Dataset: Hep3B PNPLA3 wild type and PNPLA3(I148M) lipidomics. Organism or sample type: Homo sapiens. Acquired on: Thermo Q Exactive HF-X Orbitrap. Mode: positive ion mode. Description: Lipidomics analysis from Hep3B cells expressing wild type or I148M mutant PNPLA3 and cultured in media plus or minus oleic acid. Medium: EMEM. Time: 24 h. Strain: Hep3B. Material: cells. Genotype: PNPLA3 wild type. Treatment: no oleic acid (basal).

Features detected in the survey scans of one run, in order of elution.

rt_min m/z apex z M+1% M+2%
0.83 268.104 1.1e6 1 9 -
0.87 258.110 7.0e6 1 10 2
0.87 261.131 4.4e6 1 10 -
0.87 226.951 3.2e6 - - -
0.87 280.092 2.2e6 1 11 -
0.87 305.157 1.0e6 1 13 -
0.87 277.105 6.0e5 - - -
0.89 414.336 1.9e6 1 33 -
0.89 231.120 1.0e6 1 12 -
0.89 256.175 7.5e5 - - -
0.89 284.106 6.6e5 - - -
0.90 213.110 1.6e6 1 9 -
0.90 201.110 9.5e5 - - -
0.90 245.136 8.5e5 - - -
0.90 275.146 6.3e5 - - -
0.92 401.326 1.2e6 2 45 -
0.93 215.125 7.1e6 1 11 -
0.93 271.151 1.5e6 1 14 9
0.93 239.149 1.3e6 - - -
0.93 243.120 8.6e5 - - -
0.93 259.151 8.2e5 - - -
0.93 284.118 8.0e5 1 27 -
0.93 400.319 7.7e5 2 52 -
0.93 790.588 6.4e5 - - -
0.95 229.141 4.2e6 1 9 -
0.95 257.136 3.9e6 1 13 3
0.95 331.209 3.7e6 1 16 -
0.95 233.078 1.8e6 1 15 -
0.95 431.095 7.4e5 1 32 -
0.95 448.233 6.3e5 1 29 -
0.97 398.341 5.2e6 1 30 5
0.97 299.110 4.7e6 1 14 -
0.97 225.139 2.5e6 1 16 -
0.97 315.178 1.9e6 1 15 16
0.97 269.136 9.4e5 - - -
0.97 431.206 5.9e5 1 25 -
0.98 251.185 2.8e6 1 14 -
0.98 207.159 1.5e6 1 13 12
0.98 439.353 1.2e6 1 33 -
0.98 309.227 8.3e5 - - -
0.98 277.128 6.7e5 - - -
0.98 326.253 5.7e5 - - -
1.00 224.186 1.1e6 - - -
1.00 264.180 5.6e5 - - -
1.01 261.110 5.1e6 1 14 -
1.01 429.191 9.3e5 1 26 -
1.01 232.191 6.7e5 - - -
1.01 273.091 6.0e5 - - -
1.01 247.154 6.0e5 1 14 -
1.03 259.123 1.0e6 1 19 -
1.03 322.186 6.5e5 - - -
1.03 315.264 5.8e5 1 22 -
1.05 228.196 1.3e6 1 15 -
1.05 317.136 5.9e5 - - -
1.08 318.191 6.6e5 - - -
1.11 338.253 1.1e6 1 19 -
1.13 489.268 1.6e6 - - -
1.13 299.183 1.3e6 1 15 -
1.13 489.303 8.4e5 1 19 -
1.14 474.285 3.5e6 1 31 4
1.14 294.227 8.5e5 - - -
1.16 446.253 1.9e6 1 33 -
1.16 365.316 1.2e6 1 27 -
1.16 473.264 6.9e5 1 35 -
1.17 488.264 4.6e6 - - -
1.17 281.138 3.3e6 1 19 -
1.17 488.300 2.6e6 - - -
1.17 514.316 1.5e6 1 37 -
1.17 544.363 1.2e6 1 40 -
1.17 225.196 6.0e5 - - -
1.19 315.122 1.0e6 1 18 -
1.19 229.674 9.6e5 - - -
1.19 353.078 9.3e5 1 18 -
1.20 274.274 4.0e6 1 19 -
1.20 360.180 2.4e6 1 25 -
1.20 332.149 2.3e6 1 23 -
1.20 331.249 1.8e6 1 23 -
1.20 208.039 5.4e5 - - -
1.22 314.325 1.0e6 1 11 -
1.23 343.295 4.8e6 1 19 3
1.23 285.290 6.6e5 1 16 -
1.25 288.290 2.7e6 1 19 -
1.25 240.232 2.1e6 1 15 -
1.26 313.321 4.4e6 - - -
1.26 272.258 2.6e6 1 18 -
1.28 301.285 1.4e6 1 19 -
1.28 467.384 5.5e5 - - -
1.31 214.253 5.5e5 1 14 -
1.39 306.264 3.9e6 1 16 2
1.41 250.159 7.3e5 1 23 -
1.41 785.651 6.9e5 1 51 14
1.44 366.139 2.1e6 1 14 -
1.46 381.110 1.0e6 1 27 -
1.46 254.248 5.7e5 1 19 -
1.49 388.212 5.3e6 1 25 4
1.49 360.180 3.2e6 1 23 -
1.49 288.253 2.8e6 1 17 -
1.49 343.154 2.2e6 1 22 3
1.49 387.191 8.2e5 - - -
1.54 542.324 9.4e5 1 32 6
